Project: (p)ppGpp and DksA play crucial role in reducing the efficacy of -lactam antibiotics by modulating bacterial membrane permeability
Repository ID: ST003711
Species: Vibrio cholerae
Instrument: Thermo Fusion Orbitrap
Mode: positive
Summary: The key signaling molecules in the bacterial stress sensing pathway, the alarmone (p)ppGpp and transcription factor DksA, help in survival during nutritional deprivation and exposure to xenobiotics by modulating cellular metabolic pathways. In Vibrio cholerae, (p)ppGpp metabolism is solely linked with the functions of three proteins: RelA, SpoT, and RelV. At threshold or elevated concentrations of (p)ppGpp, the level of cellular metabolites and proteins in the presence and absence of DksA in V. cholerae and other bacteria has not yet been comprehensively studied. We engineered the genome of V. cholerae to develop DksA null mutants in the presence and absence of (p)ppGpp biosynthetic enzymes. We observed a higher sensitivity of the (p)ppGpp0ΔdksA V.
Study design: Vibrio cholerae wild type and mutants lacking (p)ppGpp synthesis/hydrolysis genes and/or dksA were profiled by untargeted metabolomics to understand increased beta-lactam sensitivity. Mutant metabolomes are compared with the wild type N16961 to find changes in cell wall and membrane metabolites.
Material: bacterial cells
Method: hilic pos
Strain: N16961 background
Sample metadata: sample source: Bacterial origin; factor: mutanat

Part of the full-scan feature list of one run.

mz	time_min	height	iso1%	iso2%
358.822	7.67	7.9e3	-	-
574.805	7.67	6.2e3	-	-
490.810	7.67	6.1e3	-	-
548.781	7.67	6.1e3	-	-
296.821	7.67	5.8e3	-	-
342.848	7.67	5.6e3	-	-
136.062	7.70	4.9e4	-	-
200.894	7.70	4.3e4	-	-
258.853	7.70	3.6e4	-	-
96.922	7.70	3.4e4	-	-
276.819	7.70	2.1e4	-	-
271.131	7.70	1.8e4	-	-
376.260	7.70	1.4e4	-	-
238.863	7.70	1.3e4	-	-
83.061	7.70	1.2e4	-	-
318.808	7.70	1.2e4	-	-
302.842	7.70	1.1e4	-	-
400.754	7.70	9.9e3	-	-
322.832	7.70	9.8e3	-	-
424.781	7.70	8.2e3	-	-
356.830	7.70	8.0e3	-	-
242.905	7.70	8.0e3	-	-
532.808	7.70	8.0e3	-	-
528.766	7.70	8.0e3	-	-
544.740	7.70	7.6e3	-	-
522.758	7.70	7.2e3	-	-
298.871	7.70	6.7e3	-	-
386.825	7.70	6.7e3	-	-
592.746	7.70	5.6e3	-	-
415.212	7.73	2.4e4	-	-
399.145	7.73	1.3e4	-	-
334.777	7.73	1.2e4	-	-
342.796	7.73	1.1e4	-	-
194.873	7.73	9.1e3	-	-
366.822	7.73	8.4e3	-	-
364.843	7.73	8.2e3	-	-
388.342	7.73	7.2e3	-	-
560.714	7.73	6.8e3	-	-
116.053	7.73	6.7e3	-	-
376.775	7.73	6.3e3	-	-
374.770	7.73	6.1e3	-	-
446.763	7.73	5.7e3	-	-
462.755	7.73	5.6e3	-	-
282.840	7.76	2.5e4	-	-
316.811	7.76	2.2e4	-	-
340.798	7.76	2.2e4	-	-
98.919	7.76	1.3e4	-	-
148.060	7.76	1.1e4	-	-
260.850	7.76	1.1e4	-	-
374.796	7.76	9.4e3	-	-
302.860	7.76	7.6e3	-	-
270.803	7.76	7.4e3	-	-
402.799	7.76	6.2e3	-	-
236.884	7.76	6.1e3	-	-
422.801	7.76	6.0e3	-	-
315.212	7.76	5.9e3	-	-
380.791	7.76	5.6e3	-	-
338.772	7.76	5.4e3	-	-
194.118	7.79	4.3e4	17	-
199.180	7.79	3.4e4	-	-
336.774	7.79	1.2e4	-	-
358.770	7.79	7.4e3	-	-
476.731	7.79	6.1e3	-	-
306.243	7.79	6.0e3	-	-
360.801	7.79	5.8e3	-	-
458.713	7.79	5.6e3	-	-
74.060	7.82	2.6e4	-	-
218.860	7.82	2.4e4	-	-
332.785	7.82	1.8e4	-	-
278.816	7.82	1.4e4	-	-
486.781	7.82	8.6e3	-	-
302.305	7.82	7.8e3	-	-
398.757	7.82	7.6e3	-	-
102.055	7.82	6.5e3	-	-
278.881	7.82	6.3e3	-	-
460.757	7.82	5.9e3	-	-
393.286	7.85	7.4e4	21	-
294.790	7.85	1.6e4	-	-
352.748	7.85	1.4e4	-	-
234.891	7.85	1.2e4	-	-
163.061	7.85	1.1e4	-	-
180.088	7.85	1.0e4	-	-
433.242	7.85	9.3e3	-	-
354.746	7.85	7.4e3	-	-
176.093	7.85	7.0e3	-	-
564.755	7.85	6.9e3	-	-
227.223	7.85	6.7e3	-	-
536.687	7.85	6.6e3	-	-
289.141	7.85	6.5e3	-	-
284.838	7.85	6.4e3	-	-
562.711	7.85	6.1e3	-	-
410.707	7.85	5.7e3	-	-
388.725	7.85	5.5e3	-	-
274.827	7.88	2.3e4	-	-
111.055	7.88	1.9e4	-	-
358.980	7.88	1.8e4	-	-
254.836	7.88	1.6e4	-	-
297.058	7.88	1.1e4	-	-
158.922	7.91	2.6e4	-	-
334.782	7.91	1.3e4	-	-
268.805	7.91	8.7e3	-	-
512.708	7.91	5.9e3	-	-
376.793	7.91	5.6e3	-	-
216.868	7.94	2.0e4	-	-
138.066	7.94	1.1e4	-	-
256.834	7.94	6.9e3	-	-
386.728	7.94	6.8e3	-	-
450.708	7.94	6.1e3	-	-
350.751	7.97	1.3e4	-	-
210.847	7.97	8.4e3	-	-
414.731	7.97	7.8e3	-	-
426.681	7.97	7.4e3	-	-
314.792	7.97	6.1e3	-	-
538.732	7.97	6.1e3	-	-
166.052	7.97	5.5e3	-	-
432.238	8.00	3.9e4	-	-
316.837	8.00	1.4e4	-	-
356.772	8.00	1.3e4	-	-
108.056	8.00	1.0e4	-	-
390.770	8.00	9.6e3	-	-
312.795	8.00	9.1e3	-	-
198.876	8.00	8.5e3	-	-
195.123	8.00	7.9e3	-	-
416.728	8.00	7.6e3	-	-
110.071	8.00	7.1e3	-	-
115.050	8.00	6.9e3	-	-
394.746	8.00	6.1e3	-	-
227.175	8.00	5.8e3	-	-
492.705	8.00	5.6e3	-	-
156.077	8.02	2.5e4	-	-
132.102	8.02	1.5e4	-	-
452.705	8.02	6.7e3	-	-
400.941	8.02	6.0e3	-	-
145.134	8.02	5.9e3	-	-
418.773	8.02	5.9e3	-	-
305.252	8.05	5.6e3	-	-
133.134	8.08	1.5e4	-	-
204.226	8.08	8.8e3	-	-
294.855	8.08	7.9e3	-	-
554.706	8.08	6.3e3	-	-
212.844	8.08	6.2e3	-	-
196.878	8.11	4.8e4	-	-
292.793	8.11	2.2e4	-	-
328.769	8.11	1.2e4	-	-
137.046	8.11	1.1e4	-	-
276.824	8.11	9.8e3	-	-
392.749	8.11	6.4e3	-	-
104.079	8.11	5.5e3	-	-
550.664	8.11	5.4e3	-	-
171.149	8.14	5.5e4	-	-
368.722	8.14	1.4e4	-	-
370.720	8.14	7.8e3	-	-
360.978	8.14	7.4e3	-	-
473.265	8.14	7.4e3	-	-
416.215	8.14	7.3e3	-	-
213.207	8.14	5.9e3	-	-
374.744	8.14	5.7e3	-	-
118.086	8.17	2.2e4	-	-
348.759	8.17	1.4e4	-	-
350.757	8.17	1.0e4	-	-
167.107	8.17	8.0e3	-	-
530.679	8.17	7.6e3	-	-
318.816	8.17	7.5e3	-	-
366.725	8.20	1.1e4	-	-
270.810	8.23	1.7e4	-	-
378.675	8.23	6.5e3	-	-
179.128	8.23	5.5e3	-	-
161.128	8.26	1.9e4	-	-
90.055	8.26	1.2e4	-	-
250.865	8.26	1.2e4	-	-
144.102	8.26	7.3e3	-	-
251.981	8.26	6.8e3	-	-
404.699	8.26	6.7e3	-	-
218.866	8.26	5.7e3	-	-
344.743	8.29	1.2e4	-	-
152.888	8.29	9.8e3	-	-
360.709	8.29	6.5e3	-	-
234.834	8.32	2.1e4	-	-
332.811	8.32	9.7e3	-	-
284.779	8.32	9.6e3	-	-
330.766	8.32	8.7e3	-	-
308.784	8.32	7.9e3	-	-
262.978	8.32	6.7e3	-	-
468.679	8.32	6.2e3	-	-
331.045	8.32	5.4e3	-	-
133.097	8.35	1.3e4	-	-
272.808	8.35	7.9e3	-	-
286.777	8.41	1.1e4	-	-
145.134	8.41	1.0e4	-	-
72.081	8.41	9.6e3	-	-
289.237	8.41	9.5e3	-	-
263.249	8.41	8.9e3	-	-
236.831	8.41	7.0e3	-	-
274.246	8.41	6.6e3	-	-
306.264	8.41	5.6e3	-	-
116.071	8.44	1.9e4	-	-
260.197	8.44	1.5e4	-	-
115.087	8.44	9.3e3	-	-
484.254	8.44	8.3e3	-	-
268.104	8.44	6.1e3	-	-
